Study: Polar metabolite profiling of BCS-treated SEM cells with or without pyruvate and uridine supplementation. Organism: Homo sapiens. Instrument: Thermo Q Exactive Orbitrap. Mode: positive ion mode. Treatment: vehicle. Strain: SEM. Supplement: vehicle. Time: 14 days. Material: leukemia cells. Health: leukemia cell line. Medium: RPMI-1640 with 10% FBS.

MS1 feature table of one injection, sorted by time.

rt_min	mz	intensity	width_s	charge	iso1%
17.87	660.774	3.3e5	20	-	-
17.87	128.942	3.0e5	31	-	-
17.87	991.752	2.5e5	23	-	-
17.87	128.967	2.5e5	19	-	-
17.87	572.847	2.1e5	25	-	-
17.87	699.761	2.0e5	25	-	-
17.87	425.285	1.6e5	25	-	-
17.87	438.830	1.6e5	19	-	-
17.87	226.904	1.6e5	10	-	-
17.87	235.013	1.5e5	31	-	-
17.87	128.980	1.5e5	18	-	-
17.87	208.943	1.4e5	12	-	-
17.87	294.872	1.4e5	26	-	-
17.87	199.180	1.4e5	137	-	-
17.87	275.030	1.3e5	28	-	-
17.87	911.717	1.2e5	7	-	-
17.87	84.969	1.1e5	6	-	-
17.87	72.757	1.1e5	23	-	-
17.90	465.883	3.8e5	20	-	-
17.90	961.720	3.8e5	18	-	-
17.90	84.963	3.5e5	12	-	-
17.90	677.304	3.5e5	12	-	-
17.90	773.747	3.4e5	18	-	-
17.90	907.770	3.0e5	20	-	-
17.90	413.264	3.0e5	26	-	-
17.90	717.825	2.7e5	19	-	-
17.90	949.255	2.7e5	18	-	-
17.90	438.877	2.5e5	19	-	-
17.90	590.853	2.2e5	20	-	-
17.90	302.903	2.0e5	23	-	-
17.90	951.730	1.9e5	19	-	-
17.90	926.778	1.9e5	19	-	-
17.90	381.901	1.7e5	31	-	-
17.90	80.085	1.6e5	9	-	-
17.90	606.792	1.5e5	9	-	-
17.90	901.694	1.3e5	18	-	-
17.90	89.416	1.2e5	10	-	-
17.90	85.219	9.0e4	9	-	-
17.92	539.845	5.7e5	23	-	-
17.92	274.897	5.4e5	28	-	-
17.92	572.801	4.9e5	20	-	-
17.92	292.875	3.8e5	22	-	-
17.92	994.696	3.6e5	20	-	-
17.92	930.723	3.5e5	12	-	-
17.92	234.901	3.3e5	25	-	-
17.92	173.078	2.9e5	25	-	-
17.92	274.889	2.9e5	22	-	-
17.92	332.914	2.8e5	18	-	-
17.92	398.838	2.5e5	22	-	-
17.92	422.883	2.5e5	20	-	-
17.92	559.851	2.3e5	23	-	-
17.92	594.829	2.0e5	18	-	-
17.92	722.772	1.8e5	18	-	-
17.92	331.000	1.7e5	132	-	-
17.92	504.804	1.6e5	9	-	-
17.92	125.071	1.4e5	18	-	-
17.92	316.905	1.2e5	9	-	-
17.92	79.646	1.2e5	20	-	-
17.92	212.032	1.1e5	12	-	-
17.95	908.739	5.6e5	10	-	-
17.95	435.853	5.1e5	19	-	-
17.95	358.916	5.0e5	29	-	-
17.95	835.752	4.8e5	18	-	-
17.95	876.267	4.7e5	13	-	-
17.95	919.732	3.9e5	18	-	-
17.95	972.712	3.9e5	19	-	-
17.95	778.821	3.8e5	22	-	-
17.95	846.737	3.1e5	10	-	-
17.95	842.790	3.1e5	18	-	-
17.95	708.305	2.7e5	25	-	-
17.95	728.315	2.6e5	18	-	-
17.95	488.867	2.4e5	19	-	-
17.95	72.757	2.2e5	20	-	-
17.95	332.867	2.1e5	23	-	-
17.95	686.322	2.0e5	13	-	-
17.95	770.303	1.8e5	25	-	-
17.95	604.320	1.8e5	16	-	-
17.95	273.166	1.6e5	38	-	-
17.95	862.800	1.6e5	10	-	-
17.95	938.272	1.5e5	12	-	-
17.95	82.089	1.2e5	12	-	-
17.97	157.083	5.6e5	26	-	-
17.97	888.733	5.3e5	19	1	48
17.97	689.765	5.0e5	13	-	-
17.97	937.771	4.6e5	18	-	-
17.97	84.963	3.5e5	10	-	-
17.97	823.289	3.5e5	13	2	85
17.97	834.280	3.3e5	15	-	-
17.97	890.700	3.0e5	18	-	-
17.97	593.328	2.9e5	15	-	-
17.97	646.306	2.8e5	10	-	-
17.97	815.739	2.8e5	28	-	-
17.97	542.321	2.8e5	16	-	-
17.97	647.777	2.7e5	23	-	-
17.97	857.728	2.6e5	13	-	-
17.97	761.284	2.6e5	18	2	118
17.97	992.721	2.6e5	22	-	-
17.97	77.642	2.4e5	16	-	-
17.97	918.261	2.3e5	19	-	-
17.97	171.098	2.3e5	23	-	-
